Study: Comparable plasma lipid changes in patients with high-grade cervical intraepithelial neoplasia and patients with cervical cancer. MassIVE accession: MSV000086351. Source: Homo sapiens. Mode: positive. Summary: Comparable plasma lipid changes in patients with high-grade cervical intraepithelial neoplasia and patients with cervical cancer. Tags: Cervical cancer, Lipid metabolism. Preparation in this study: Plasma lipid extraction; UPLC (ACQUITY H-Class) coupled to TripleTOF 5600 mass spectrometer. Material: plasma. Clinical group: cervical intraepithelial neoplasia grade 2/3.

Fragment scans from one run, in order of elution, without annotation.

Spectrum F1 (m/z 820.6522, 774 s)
• 820.642 -> 999
• 762.597 -> 861
• 820.650 -> 807
• 762.589 -> 674
• 762.609 -> 554
• 820.662 -> 493
• 762.581 -> 367
• 762.573 -> 307
• 762.566 -> 247
• 762.624 -> 247

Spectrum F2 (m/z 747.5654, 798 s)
• 747.575 -> 999
• 747.567 -> 963
• 606.553 -> 147
• 606.535 -> 111
• 178.124 -> 36

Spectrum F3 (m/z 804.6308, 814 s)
• 804.633 -> 999
• 804.621 -> 851
• 184.075 -> 48

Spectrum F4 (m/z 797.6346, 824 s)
• 797.627 -> 999
• 797.635 -> 808
• 797.643 -> 658
• 774.659 -> 151
• 773.633 -> 73
• 774.619 -> 73

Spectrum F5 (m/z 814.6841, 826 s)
• 814.686 -> 999
• 814.674 -> 688
• 796.656 -> 46
• 184.065 -> 23

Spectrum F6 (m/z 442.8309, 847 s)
• 413.304 -> 999
• 413.313 -> 999
• 442.831 -> 497
• 413.299 -> 409
• 442.837 -> 409
• 413.327 -> 226
• 404.303 -> 89
• 413.802 -> 89
• 422.303 -> 89

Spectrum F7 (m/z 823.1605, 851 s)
• 823.149 -> 999
• 823.165 -> 651
• 809.654 -> 450
• 810.663 -> 401
• 809.641 -> 348
• 810.671 -> 348
• 810.639 -> 299
• 809.662 -> 250

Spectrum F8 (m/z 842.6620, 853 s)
• 842.660 -> 999
• 842.669 -> 691
• 647.457 -> 92
• 647.467 -> 77
• 647.439 -> 47

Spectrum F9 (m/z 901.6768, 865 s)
• 901.669 -> 999
• 901.677 -> 842
• 901.690 -> 809
• 839.624 -> 91
• 852.677 -> 69

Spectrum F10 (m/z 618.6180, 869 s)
• 205.149 -> 999

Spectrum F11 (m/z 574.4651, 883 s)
• 574.458 -> 999
• 574.465 -> 754
• 574.472 -> 723
• 59.061 -> 120
• 59.068 -> 120
• 515.184 -> 78
• 58.896 -> 39

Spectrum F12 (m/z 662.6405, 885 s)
• 662.646 -> 999
• 644.632 -> 788
• 644.640 -> 737
• 644.615 -> 685
• 662.635 -> 633
• 644.654 -> 263

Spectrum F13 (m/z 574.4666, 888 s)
• 574.472 -> 999
• 574.459 -> 855
• 574.466 -> 821
• 59.061 -> 87
• 60.066 -> 56
• 557.425 -> 56

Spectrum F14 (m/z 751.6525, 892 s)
• 751.653 -> 999
• 751.645 -> 687
• 59.067 -> 142
• 691.513 -> 108
• 749.226 -> 69
• 58.888 -> 35

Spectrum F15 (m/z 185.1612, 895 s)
• 185.164 -> 999
• 185.158 -> 455
• 84.087 -> 276
• 142.965 -> 276
• 57.071 -> 178
• 84.078 -> 178
• 101.104 -> 178
• 126.091 -> 178
• 166.960 -> 178

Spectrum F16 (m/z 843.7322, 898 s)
• 843.728 -> 999
• 843.736 -> 913
• 184.071 -> 52

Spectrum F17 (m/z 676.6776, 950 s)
• 676.673 -> 999
• 676.684 -> 844
• 370.345 -> 787
• 370.364 -> 444
• 369.348 -> 396
• 370.356 -> 343
• 370.369 -> 294
• 370.337 -> 198
• 369.334 -> 150
• 369.201 -> 97

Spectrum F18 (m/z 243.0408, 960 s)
• 243.041 -> 999
• 183.021 -> 831
• 183.025 -> 722
• 141.996 -> 223
• 142.003 -> 223
• 183.015 -> 223
• 184.987 -> 223
• 165.996 -> 168
• 183.968 -> 168
• 113.061 -> 109
• 124.971 -> 109

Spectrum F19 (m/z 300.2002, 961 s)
• 283.175 -> 999
• 300.200 -> 500
• 283.183 -> 401
• 283.164 -> 348
• 133.083 -> 152
• 59.062 -> 98
• 89.058 -> 98
• 177.109 -> 98
• 282.256 -> 98
• 284.025 -> 49
• 284.211 -> 49
• 287.349 -> 49

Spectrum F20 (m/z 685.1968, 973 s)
• 685.205 -> 999
• 685.198 -> 950
• 667.531 -> 81

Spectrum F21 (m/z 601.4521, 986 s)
• 601.439 -> 999
• 601.460 -> 835
• 601.453 -> 717
• 601.467 -> 681
• 601.477 -> 564
• 601.405 -> 364
• 601.495 -> 317
• 601.373 -> 200
• 601.387 -> 200
• 601.502 -> 200
• 601.533 -> 200
• 601.211 -> 165
• 601.294 -> 165
• 601.360 -> 165
• 601.412 -> 165
• 601.512 -> 165

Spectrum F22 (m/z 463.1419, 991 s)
• 446.125 -> 999
• 463.140 -> 999
• 446.131 -> 909
• 446.110 -> 731
• 430.094 -> 633
• 446.102 -> 455
• 179.029 -> 366
• 430.086 -> 276

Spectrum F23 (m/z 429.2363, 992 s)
• 429.241 -> 999
• 429.235 -> 720
• 59.059 -> 197

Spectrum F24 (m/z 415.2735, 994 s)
• 415.271 -> 999
• 415.279 -> 554
• 301.138 -> 109
• 58.889 -> 54

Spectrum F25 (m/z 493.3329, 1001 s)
• 435.254 -> 999
• 435.271 -> 942
• 435.263 -> 891
• 435.280 -> 522
• 435.248 -> 425
• 435.286 -> 312
• 493.334 -> 261
• 102.129 -> 159
• 102.135 -> 159

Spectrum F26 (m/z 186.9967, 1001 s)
• 169.968 -> 999
• 169.964 -> 803
• 169.973 -> 695
• 127.957 -> 597
• 186.996 -> 597
• 187.000 -> 500
• 104.992 -> 401
• 104.996 -> 401
• 127.952 -> 401
• 169.960 -> 401
• 88.019 -> 304
• 104.988 -> 304
• 83.085 -> 196

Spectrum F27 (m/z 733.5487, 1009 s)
• 733.546 -> 999
• 733.530 -> 945
• 733.553 -> 836
• 733.511 -> 337
• 733.400 -> 217
• 733.469 -> 217
• 733.301 -> 163
• 733.446 -> 163
• 733.462 -> 163
• 733.492 -> 163
• 733.607 -> 163
• 733.351 -> 109
• 733.661 -> 109
• 733.703 -> 109
• 733.856 -> 109
• 733.959 -> 109
• 734.013 -> 109

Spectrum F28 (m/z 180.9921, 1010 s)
• 139.997 -> 999
• 180.994 -> 901
• 122.967 -> 598
• 122.974 -> 500
• 122.980 -> 500
• 180.990 -> 500
• 163.961 -> 401
• 163.990 -> 401

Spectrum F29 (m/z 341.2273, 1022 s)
• 341.229 -> 999
• 59.068 -> 445
• 179.024 -> 336
• 239.085 -> 336
• 237.069 -> 217
• 239.072 -> 217
• 280.925 -> 217
• 281.046 -> 217

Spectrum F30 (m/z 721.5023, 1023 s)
• 721.494 -> 999
• 721.501 -> 718
• 721.388 -> 476
• 721.475 -> 398
• 721.395 -> 281
• 721.406 -> 281
• 721.528 -> 281
• 721.365 -> 203
• 721.376 -> 203
• 721.463 -> 203
• 721.418 -> 156
• 721.539 -> 156
• 721.262 -> 117
• 721.308 -> 117
